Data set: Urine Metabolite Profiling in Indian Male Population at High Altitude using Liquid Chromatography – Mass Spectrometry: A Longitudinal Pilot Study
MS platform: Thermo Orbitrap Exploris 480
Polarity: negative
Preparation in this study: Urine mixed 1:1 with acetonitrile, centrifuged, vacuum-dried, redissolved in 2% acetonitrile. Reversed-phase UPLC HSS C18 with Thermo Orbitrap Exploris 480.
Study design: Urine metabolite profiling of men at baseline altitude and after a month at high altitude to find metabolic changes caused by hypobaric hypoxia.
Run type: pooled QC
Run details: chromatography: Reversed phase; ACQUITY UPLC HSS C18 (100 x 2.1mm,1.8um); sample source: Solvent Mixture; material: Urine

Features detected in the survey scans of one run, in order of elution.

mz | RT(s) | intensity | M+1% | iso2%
141.0917 | 423 | 3.2e6 | - | -
751.3362 | 423 | 2.7e6 | - | -
965.4351 | 423 | 2.5e6 | - | -
439.1052 | 423 | 2.3e6 | - | -
421.2427 | 423 | 2.2e6 | - | -
801.3882 | 423 | 1.8e6 | - | -
369.1542 | 423 | 1.7e6 | - | -
729.3310 | 423 | 1.7e6 | - | -
441.1749 | 424 | 1.4e7 | 27 | -
271.1177 | 424 | 8.3e6 | - | -
255.1592 | 424 | 7.0e6 | - | -
372.1471 | 424 | 6.7e6 | - | -
267.0898 | 424 | 5.8e6 | - | -
415.1594 | 424 | 5.4e6 | - | -
319.0481 | 424 | 4.5e6 | - | -
915.4557 | 424 | 4.5e6 | - | -
281.0115 | 424 | 3.1e6 | - | -
369.1904 | 424 | 3.0e6 | - | -
311.1124 | 424 | 2.8e6 | - | -
821.3784 | 424 | 2.4e6 | - | -
845.3777 | 424 | 2.0e6 | - | -
847.3928 | 424 | 2.0e6 | - | -
229.1073 | 424 | 2.0e6 | - | -
475.1956 | 425 | 9.1e6 | - | -
217.0168 | 425 | 8.5e6 | - | -
391.1595 | 425 | 6.5e6 | - | -
375.0741 | 425 | 5.9e6 | - | -
253.1436 | 425 | 5.5e6 | - | -
401.2165 | 425 | 4.3e6 | - | -
302.1056 | 425 | 4.2e6 | - | -
349.1854 | 425 | 3.5e6 | - | -
374.1629 | 425 | 3.0e6 | - | -
223.0062 | 425 | 2.7e6 | - | -
464.3001 | 425 | 2.5e6 | - | -
747.3423 | 425 | 2.2e6 | - | -
698.3738 | 425 | 1.9e6 | - | -
485.2010 | 425 | 1.8e6 | - | -
402.1836 | 425 | 1.6e6 | - | -
705.2953 | 426 | 8.7e6 | - | -
655.2223 | 426 | 8.3e6 | - | -
725.2640 | 426 | 7.3e6 | - | -
161.0602 | 426 | 7.2e6 | - | -
299.1489 | 426 | 5.8e6 | - | -
799.3735 | 426 | 5.7e6 | - | -
501.2325 | 426 | 4.5e6 | - | -
297.1333 | 426 | 4.2e6 | - | -
507.2065 | 426 | 3.5e6 | - | -
497.2011 | 426 | 2.5e6 | - | -
329.1230 | 426 | 2.5e6 | - | -
525.2323 | 426 | 2.1e6 | - | -
661.2149 | 426 | 2.1e6 | - | -
263.1278 | 426 | 2.0e6 | - | -
377.2166 | 427 | 1.1e7 | 16 | -
165.0915 | 427 | 1.1e7 | - | -
652.2775 | 427 | 8.0e6 | - | -
211.0968 | 427 | 7.4e6 | - | -
629.3519 | 427 | 6.8e6 | - | -
775.3367 | 427 | 6.7e6 | - | -
371.1696 | 427 | 6.2e6 | - | -
731.2565 | 427 | 6.2e6 | - | -
293.1496 | 427 | 4.6e6 | - | -
727.2799 | 427 | 3.2e6 | 39 | -
323.1124 | 427 | 2.8e6 | - | -
773.3217 | 427 | 2.4e6 | - | -
801.3521 | 427 | 2.3e6 | - | -
715.3162 | 427 | 2.2e6 | - | -
391.1958 | 428 | 1.4e7 | 20 | -
239.0916 | 428 | 1.2e7 | - | -
463.2532 | 428 | 1.0e7 | - | -
389.2165 | 428 | 8.4e6 | 20 | -
437.1436 | 428 | 5.8e6 | - | -
817.3851 | 428 | 5.8e6 | - | -
167.1071 | 428 | 4.4e6 | - | -
346.1316 | 428 | 4.1e6 | - | -
301.2010 | 428 | 4.1e6 | - | -
285.0428 | 428 | 3.4e6 | - | -
729.2959 | 428 | 3.1e6 | - | -
771.3228 | 428 | 2.7e6 | - | -
423.1413 | 428 | 2.6e6 | - | -
777.2977 | 428 | 2.5e6 | - | -
569.1314 | 428 | 2.4e6 | - | -
719.2335 | 428 | 2.1e6 | - | -
404.1992 | 428 | 1.8e6 | - | -
336.1475 | 428 | 1.8e6 | - | -
359.1334 | 429 | 1.3e7 | 17 | -
397.1125 | 429 | 1.0e7 | - | -
359.1698 | 429 | 8.9e6 | - | -
274.1108 | 429 | 7.5e6 | - | -
381.1363 | 429 | 7.1e6 | - | -
301.1646 | 429 | 4.3e6 | - | -
815.3684 | 429 | 3.9e6 | - | -
567.1156 | 429 | 2.1e6 | - | -
819.3987 | 429 | 1.6e6 | - | -
257.1385 | 430 | 1.3e7 | - | -
553.1366 | 430 | 1.2e7 | 27 | -
319.1387 | 430 | 1.1e7 | - | -
295.1652 | 430 | 7.5e6 | - | -
626.3525 | 430 | 6.6e6 | - | -
533.2947 | 430 | 6.3e6 | - | -
527.2843 | 430 | 3.8e6 | - | -
399.2009 | 430 | 3.5e6 | - | -
367.1748 | 430 | 2.6e6 | - | -
725.2825 | 430 | 2.5e6 | - | -
624.3367 | 430 | 2.5e6 | - | -
435.2582 | 430 | 2.0e6 | - | -
344.1523 | 430 | 1.9e6 | - | -
149.0603 | 430 | 1.8e6 | - | -
445.1885 | 430 | 1.8e6 | - | -
723.2666 | 431 | 1.2e7 | - | -
283.1652 | 431 | 1.2e7 | - | -
311.1489 | 431 | 1.0e7 | 21 | -
471.2217 | 431 | 9.8e6 | 24 | -
199.0968 | 431 | 9.6e6 | - | -
525.2687 | 431 | 9.1e6 | 32 | -
309.1446 | 431 | 8.8e6 | - | -
673.2515 | 431 | 8.3e6 | 33 | -
631.2044 | 431 | 6.9e6 | - | -
148.0525 | 431 | 5.0e6 | - | -
643.3675 | 431 | 4.8e6 | - | -
675.2304 | 431 | 4.6e6 | - | -
363.1646 | 431 | 4.2e6 | - | -
673.2150 | 431 | 3.8e6 | - | -
669.2203 | 431 | 3.3e6 | - | -
585.1628 | 431 | 2.7e6 | - | -
863.4248 | 431 | 2.3e6 | - | -
755.2923 | 431 | 2.0e6 | - | -
913.4399 | 431 | 1.7e6 | - | -
269.1384 | 432 | 1.2e7 | 16 | -
681.2383 | 432 | 1.0e7 | - | -
749.3031 | 432 | 1.0e7 | 33 | -
523.2530 | 432 | 8.4e6 | - | -
403.1958 | 432 | 8.2e6 | - | -
295.1541 | 432 | 6.6e6 | - | -
373.1489 | 432 | 6.5e6 | - | -
633.2198 | 432 | 5.8e6 | 31 | -
751.3163 | 432 | 5.7e6 | - | -
244.0318 | 432 | 5.6e6 | - | -
385.1851 | 432 | 5.5e6 | - | -
483.2580 | 432 | 5.1e6 | - | -
386.1708 | 432 | 3.5e6 | - | -
473.2374 | 432 | 3.1e6 | - | -
530.2951 | 432 | 2.7e6 | - | -
327.0896 | 432 | 2.4e6 | - | -
823.3727 | 432 | 2.4e6 | - | -
504.2514 | 432 | 2.2e6 | - | -
703.2615 | 432 | 1.7e6 | - | -
235.1330 | 433 | 1.2e7 | - | -
745.3627 | 433 | 8.6e6 | 37 | -
655.2406 | 433 | 8.4e6 | - | -
665.2431 | 433 | 5.9e6 | - | -
403.1052 | 433 | 5.2e6 | - | -
640.3315 | 433 | 4.0e6 | - | -
289.1647 | 433 | 2.7e6 | - | -
731.2925 | 433 | 2.4e6 | - | -
299.0947 | 434 | 1.2e7 | 19 | -
341.0687 | 434 | 1.1e7 | - | -
179.0707 | 434 | 8.8e6 | - | -
407.1907 | 434 | 6.5e6 | - | -
497.2738 | 434 | 5.6e6 | - | -
753.3318 | 434 | 5.1e6 | - | -
659.2359 | 434 | 3.9e6 | - | -
342.1003 | 434 | 3.9e6 | - | -
767.3105 | 434 | 3.6e6 | - | -
605.1890 | 434 | 3.5e6 | - | -
669.2749 | 434 | 3.2e6 | - | -
361.0914 | 434 | 2.4e6 | - | -
457.1156 | 434 | 2.1e6 | - | -
351.1072 | 434 | 1.6e6 | - | -
416.1991 | 435 | 1.3e7 | 13 | -
855.3996 | 435 | 1.0e7 | - | -
281.1384 | 435 | 9.6e6 | - | -
391.2322 | 435 | 8.9e6 | 21 | -
895.3934 | 435 | 7.8e6 | 53 | -
355.1024 | 435 | 6.4e6 | - | -
441.1572 | 435 | 5.2e6 | - | -
841.3828 | 435 | 4.8e6 | - | -
290.1421 | 435 | 4.6e6 | - | -
507.2215 | 435 | 3.9e6 | - | -
857.4145 | 435 | 3.5e6 | - | -
246.0739 | 435 | 3.5e6 | - | -
759.3421 | 435 | 3.5e6 | - | -
414.1939 | 435 | 3.1e6 | - | -
622.3211 | 435 | 3.1e6 | - | -
783.3057 | 435 | 3.0e6 | - | -
857.3785 | 435 | 2.9e6 | - | -
727.2979 | 435 | 2.5e6 | - | -
548.1611 | 435 | 2.1e6 | - | -
587.1783 | 435 | 1.8e6 | - | -
365.1356 | 435 | 1.7e6 | - | -
354.1003 | 436 | 1.4e7 | - | -
212.1284 | 436 | 1.3e7 | - | -
463.2321 | 436 | 1.2e7 | - | -
769.3265 | 436 | 1.1e7 | 43 | -
408.1471 | 436 | 1.0e7 | - | -
377.0686 | 436 | 8.6e6 | - | -
529.2636 | 436 | 6.9e6 | - | -
771.3427 | 436 | 6.4e6 | 51 | -
162.0224 | 436 | 6.2e6 | - | -
220.9672 | 436 | 4.9e6 | - | -
367.2111 | 436 | 4.7e6 | - | -
843.3998 | 436 | 4.4e6 | 53 | -
319.1209 | 436 | 4.4e6 | - | -
437.1801 | 436 | 2.9e6 | - | -
659.2897 | 436 | 2.7e6 | - | -
473.1803 | 436 | 2.7e6 | - | -
805.3626 | 436 | 2.4e6 | - | -
396.1833 | 436 | 2.4e6 | - | -
853.3836 | 436 | 2.2e6 | - | -
475.2530 | 436 | 2.2e6 | - | -
831.3992 | 436 | 2.2e6 | - | -
499.2168 | 436 | 2.1e6 | - | -
395.2059 | 436 | 2.0e6 | - | -
733.3262 | 436 | 1.8e6 | - | -
323.1489 | 436 | 1.8e6 | - | -
269.1020 | 437 | 1.2e7 | - | -
532.3107 | 437 | 1.0e7 | 32 | -
583.3101 | 437 | 7.2e6 | - | -
272.0952 | 437 | 5.6e6 | - | -
351.1435 | 437 | 5.5e6 | - | -
355.1749 | 437 | 4.5e6 | - | -
811.3365 | 437 | 3.7e6 | - | -
410.1263 | 437 | 3.3e6 | - | -
829.3837 | 437 | 2.0e6 | - | -
381.1904 | 437 | 1.8e6 | - | -
519.3154 | 437 | 1.8e6 | - | -
441.1749 | 438 | 1.4e7 | 21 | -
497.2374 | 438 | 9.6e6 | - | -
267.1228 | 438 | 8.5e6 | - | -
169.1227 | 438 | 5.9e6 | - | -
461.1834 | 438 | 5.9e6 | 28 | -
343.2113 | 438 | 5.0e6 | - | -
453.1749 | 438 | 3.8e6 | - | -
611.3417 | 438 | 2.4e6 | - | -
237.0220 | 438 | 1.8e6 | - | -
511.2530 | 439 | 1.3e7 | 35 | -
305.1594 | 439 | 1.1e7 | - | -
671.2899 | 439 | 9.3e6 | - | -
405.2113 | 439 | 7.5e6 | 29 | -
165.0915 | 439 | 7.3e6 | - | -
365.1227 | 439 | 6.7e6 | - | -
237.1123 | 439 | 6.0e6 | - | -
673.3056 | 439 | 5.4e6 | 33 | -
698.2833 | 439 | 5.2e6 | 59 | -
515.2843 | 439 | 5.1e6 | - | -
339.1435 | 439 | 4.9e6 | - | -
343.2223 | 439 | 4.9e6 | - | -
487.1591 | 439 | 4.5e6 | - | -
531.2792 | 439 | 4.5e6 | - | -
807.3787 | 439 | 4.0e6 | 60 | -
375.0741 | 439 | 2.9e6 | - | -
449.2374 | 439 | 2.5e6 | - | -
359.2060 | 439 | 2.4e6 | - | -
731.3469 | 439 | 1.7e6 | - | -
465.2475 | 440 | 1.4e7 | 28 | -
215.1280 | 440 | 1.0e7 | - | -
421.1489 | 440 | 9.4e6 | - | -
325.1646 | 440 | 8.6e6 | - | -
363.1647 | 440 | 8.1e6 | - | -
673.2690 | 440 | 6.2e6 | - | -
553.2272 | 440 | 5.8e6 | - | -
259.1541 | 440 | 5.6e6 | - | -
403.2321 | 440 | 4.9e6 | 27 | -
596.2727 | 440 | 4.4e6 | - | -
755.3110 | 440 | 3.9e6 | - | -
383.2060 | 440 | 3.8e6 | - | -
777.3519 | 440 | 2.6e6 | - | -
547.1801 | 440 | 2.4e6 | - | -
661.3057 | 440 | 2.4e6 | - | -
301.2009 | 440 | 2.4e6 | - | -
425.2164 | 440 | 2.0e6 | - | -
353.0323 | 440 | 1.8e6 | - | -
144.1026 | 440 | 1.8e6 | - | -
315.1802 | 441 | 1.5e7 | 14 | -
348.1472 | 441 | 1.0e7 | - | -
423.1645 | 441 | 8.1e6 | - | -
355.1384 | 441 | 7.9e6 | - | -
319.1751 | 441 | 6.6e6 | 17 | -
661.2694 | 441 | 5.6e6 | - | -
487.2166 | 441 | 5.0e6 | - | -
251.0915 | 441 | 4.2e6 | - | -
373.2581 | 441 | 2.1e6 | - | -
747.3786 | 441 | 2.1e6 | - | -
411.1831 | 441 | 1.9e6 | - | -
267.1592 | 441 | 1.8e6 | - | -
801.3522 | 441 | 1.8e6 | - | -
422.1263 | 441 | 1.8e6 | - | -
371.2061 | 441 | 1.8e6 | - | -
405.2478 | 442 | 1.4e7 | 23 | -
442.1888 | 442 | 1.1e7 | - | -
417.1751 | 442 | 9.6e6 | 24 | -
663.2849 | 442 | 8.4e6 | - | -
112.9854 | 442 | 7.7e6 | - | -
366.1002 | 442 | 6.6e6 | - | -
751.3158 | 442 | 5.7e6 | 48 | -
825.3527 | 442 | 3.9e6 | - | -
528.2619 | 442 | 3.8e6 | - | -
755.3474 | 442 | 3.4e6 | 44 | -
869.3783 | 442 | 2.0e6 | - | -
544.2565 | 442 | 1.9e6 | - | -
379.2111 | 442 | 1.8e6 | - | -
193.0347 | 443 | 1.4e7 | - | -
441.1386 | 443 | 9.8e6 | 19 | -
731.3108 | 443 | 9.4e6 | 36 | -
711.2847 | 443 | 8.6e6 | 33 | -
167.1071 | 443 | 8.4e6 | - | -
853.4200 | 443 | 7.5e6 | - | -
757.3268 | 443 | 6.6e6 | 28 | -
349.2006 | 443 | 6.0e6 | - | -
279.1227 | 443 | 5.4e6 | - | -
379.1150 | 443 | 4.5e6 | - | -
709.2685 | 443 | 3.9e6 | - | -
757.3627 | 443 | 3.8e6 | - | -
641.3518 | 443 | 3.7e6 | - | -
773.3581 | 443 | 3.1e6 | - | -
697.2688 | 443 | 2.6e6 | - | -
272.1280 | 443 | 2.5e6 | - | -
545.2587 | 443 | 2.2e6 | - | -
356.1159 | 443 | 2.2e6 | - | -
803.3679 | 443 | 1.9e6 | - | -
211.1331 | 443 | 1.8e6 | - | -
530.2671 | 443 | 1.7e6 | - | -
385.1675 | 444 | 1.4e7 | - | -
350.1629 | 444 | 1.0e7 | 22 | -
660.2675 | 444 | 8.2e6 | - | -
485.2374 | 444 | 6.0e6 | 44 | -
477.2324 | 444 | 5.1e6 | - | -
546.2900 | 444 | 4.8e6 | - | -
236.0919 | 444 | 3.8e6 | - | -
213.1488 | 444 | 2.8e6 | - | -
429.1386 | 444 | 2.7e6 | - | -
293.0479 | 444 | 2.5e6 | - | -
719.3470 | 444 | 1.9e6 | - | -
447.1856 | 444 | 1.8e6 | - | -
553.2272 | 445 | 1.2e7 | 26 | -
567.3155 | 445 | 1.1e7 | 27 | -
497.2738 | 445 | 9.7e6 | 33 | -
663.3577 | 445 | 7.7e6 | - | -
439.1957 | 445 | 5.2e6 | - | -
319.1210 | 445 | 4.5e6 | - | -
181.1227 | 445 | 3.9e6 | - | -
337.1645 | 445 | 3.7e6 | - | -
565.2997 | 445 | 3.6e6 | - | -
811.4100 | 445 | 3.4e6 | - | -
759.3782 | 445 | 3.1e6 | - | -
699.3214 | 445 | 3.1e6 | - | -
367.1508 | 445 | 2.9e6 | - | -
423.1468 | 445 | 2.7e6 | - | -
809.3944 | 445 | 2.3e6 | - | -
425.1440 | 445 | 1.8e6 | - | -
517.2635 | 445 | 1.6e6 | - | -
467.2632 | 446 | 1.2e7 | 28 | -
327.1802 | 446 | 7.2e6 | - | -
497.2012 | 446 | 6.0e6 | - | -
412.1784 | 446 | 5.4e6 | - | -
327.0897 | 446 | 4.0e6 | - | -
675.3574 | 446 | 2.2e6 | - | -
343.1208 | 446 | 2.1e6 | - | -
432.2304 | 446 | 1.9e6 | - | -
309.1003 | 446 | 1.7e6 | - | -
513.2687 | 447 | 1.0e7 | 32 | -
353.1227 | 447 | 8.8e6 | 21 | -
455.1906 | 447 | 5.6e6 | 25 | -
739.3527 | 447 | 3.6e6 | - | -
226.1157 | 447 | 3.1e6 | - | -
941.4715 | 447 | 2.3e6 | - | -
362.1629 | 447 | 2.1e6 | - | -
879.4347 | 447 | 1.7e6 | - | -
333.1544 | 448 | 1.4e7 | - | -
283.1177 | 448 | 1.2e7 | - | -
155.1073 | 448 | 6.2e6 | - | -
237.1123 | 448 | 5.7e6 | - | -
224.1284 | 448 | 4.9e6 | - | -
392.2064 | 448 | 4.8e6 | - | -
464.3001 | 448 | 4.4e6 | - | -
351.1799 | 448 | 2.9e6 | - | -
363.2011 | 448 | 2.7e6 | - | -
193.1227 | 448 | 2.0e6 | - | -
825.3880 | 448 | 1.9e6 | - | -
795.3416 | 448 | 1.8e6 | - | -
397.1854 | 448 | 1.7e6 | - | -
391.1958 | 449 | 1.2e7 | - | -
317.1594 | 449 | 1.1e7 | - | -
377.1803 | 449 | 1.1e7 | - | -
261.0428 | 449 | 1.1e7 | - | -
183.1020 | 449 | 9.1e6 | - | -
360.1836 | 449 | 8.7e6 | - | -
318.1369 | 449 | 4.6e6 | - | -
275.0043 | 449 | 3.9e6 | - | -
266.0350 | 449 | 2.9e6 | - | -
711.3212 | 449 | 2.6e6 | - | -
761.3572 | 449 | 2.5e6 | - | -
376.1785 | 449 | 1.9e6 | - | -
829.4202 | 449 | 1.7e6 | - | -
313.1104 | 450 | 1.2e7 | - | -
526.2460 | 450 | 9.9e6 | 45 | -
357.2633 | 450 | 9.2e6 | - | -
509.2373 | 450 | 9.2e6 | 41 | -
300.1806 | 450 | 8.9e6 | - | -
517.3000 | 450 | 7.4e6 | 28 | -
379.1206 | 450 | 7.4e6 | - | -
